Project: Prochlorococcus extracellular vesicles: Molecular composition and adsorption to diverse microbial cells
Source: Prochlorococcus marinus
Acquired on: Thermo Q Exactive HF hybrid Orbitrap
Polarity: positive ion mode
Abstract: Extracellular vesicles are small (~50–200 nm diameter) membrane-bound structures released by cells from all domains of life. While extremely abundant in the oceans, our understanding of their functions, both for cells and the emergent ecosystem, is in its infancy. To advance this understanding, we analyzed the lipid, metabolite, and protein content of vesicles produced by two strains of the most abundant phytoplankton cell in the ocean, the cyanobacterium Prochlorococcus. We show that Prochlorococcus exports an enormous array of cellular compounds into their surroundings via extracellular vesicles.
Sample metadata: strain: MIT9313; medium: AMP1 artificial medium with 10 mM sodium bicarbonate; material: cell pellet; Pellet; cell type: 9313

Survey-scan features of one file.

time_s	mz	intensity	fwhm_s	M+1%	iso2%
700	228.196	7.2e4	10	-	-
700	140.057	6.7e4	8	-	-
701	357.056	5.4e5	16	-	-
701	339.045	3.5e5	17	-	-
701	111.067	2.2e5	239	-	-
701	497.146	9.1e4	12	-	-
701	132.077	7.8e4	20	-	-
702	190.107	5.1e5	30	-	-
702	387.075	5.0e5	16	27	17
702	146.092	5.0e5	12	-	-
702	131.118	4.5e5	138	-	-
702	194.085	4.1e5	33	21	-
702	194.102	2.6e5	9	-	-
702	172.037	2.3e5	17	-	-
702	490.090	1.9e5	14	46	40
702	168.077	9.9e4	43	-	-
702	342.166	9.3e4	9	-	-
702	703.129	9.2e4	5	-	-
702	150.066	7.1e4	6	-	-
702	212.164	6.9e4	11	-	-
702	167.061	6.6e4	10	-	-
703	154.026	1.7e5	17	-	-
703	147.113	1.2e5	132	-	-
703	134.081	9.8e4	6	-	-
703	115.050	9.1e4	25	-	-
703	396.126	8.2e4	12	-	-
703	128.071	8.1e4	12	-	-
703	241.155	7.0e4	13	-	-
704	352.100	5.8e5	15	-	-
704	163.071	3.4e5	10	-	-
704	387.087	1.4e5	12	-	-
704	391.284	1.2e5	18	-	-
704	197.040	1.1e5	16	-	-
704	191.093	9.0e4	20	-	-
704	335.073	7.7e4	10	-	-
704	114.055	7.3e4	8	-	-
704	120.056	7.1e4	14	-	-
705	552.090	4.9e5	16	44	35
705	425.131	1.3e5	14	-	-
705	178.026	9.8e4	14	-	-
705	812.139	9.7e4	29	-	-
705	181.037	9.1e4	7	-	-
705	96.081	7.6e4	14	-	-
706	411.098	4.6e5	15	28	-
706	190.071	2.2e5	13	-	-
706	305.071	2.1e5	13	-	-
706	676.206	2.1e5	8	-	-
706	105.074	1.8e5	30	-	-
706	690.154	1.3e5	7	101	-
706	268.066	1.0e5	7	-	-
706	348.131	8.5e4	6	-	-
706	438.069	7.1e4	5	-	-
706	469.115	6.9e4	6	-	-
707	422.097	6.8e5	14	18	-
707	723.187	6.8e5	9	31	-
707	694.180	6.0e5	12	71	-
707	769.209	5.8e5	9	42	26
707	707.711	4.2e5	8	42	-
707	729.187	3.7e5	12	50	32
707	792.181	3.7e5	12	80	34
707	267.083	3.5e5	12	-	-
707	743.185	3.1e5	8	27	37
707	523.121	2.6e5	9	68	-
707	522.203	2.5e5	9	-	-
707	401.070	2.2e5	12	-	-
707	705.166	2.1e5	12	89	-
707	447.146	1.6e5	11	-	-
707	759.163	1.6e5	6	-	-
707	335.082	1.5e5	13	-	-
707	699.159	1.5e5	7	68	-
707	208.045	1.4e5	10	-	-
707	703.183	1.3e5	11	68	-
707	853.179	1.2e5	10	-	-
707	186.076	9.3e4	10	-	-
707	272.295	9.2e4	20	-	-
707	115.059	9.0e4	32	-	-
707	146.045	8.9e4	9	-	-
707	301.114	8.6e4	5	-	-
707	547.637	8.3e4	5	-	-
707	426.128	8.1e4	5	-	-
707	403.066	8.0e4	9	-	-
707	275.061	7.4e4	9	-	-
708	189.123	5.9e5	12	-	-
708	424.130	5.0e5	13	-	-
708	168.065	3.4e5	10	-	-
708	718.194	3.0e5	7	127	-
708	867.282	3.0e5	9	79	-
708	704.213	2.6e5	10	66	-
708	470.135	2.3e5	8	34	-
708	129.077	1.9e5	144	-	-
708	298.077	1.8e5	12	-	-
708	685.239	1.8e5	9	-	-
708	545.157	1.7e5	7	-	-
708	425.113	1.5e5	10	-	-
708	207.061	1.5e5	13	-	-
708	184.045	1.2e5	11	-	-
708	101.024	1.2e5	8	-	-
708	219.061	1.2e5	12	-	-
708	257.050	9.8e4	10	-	-
708	302.054	8.1e4	7	-	-
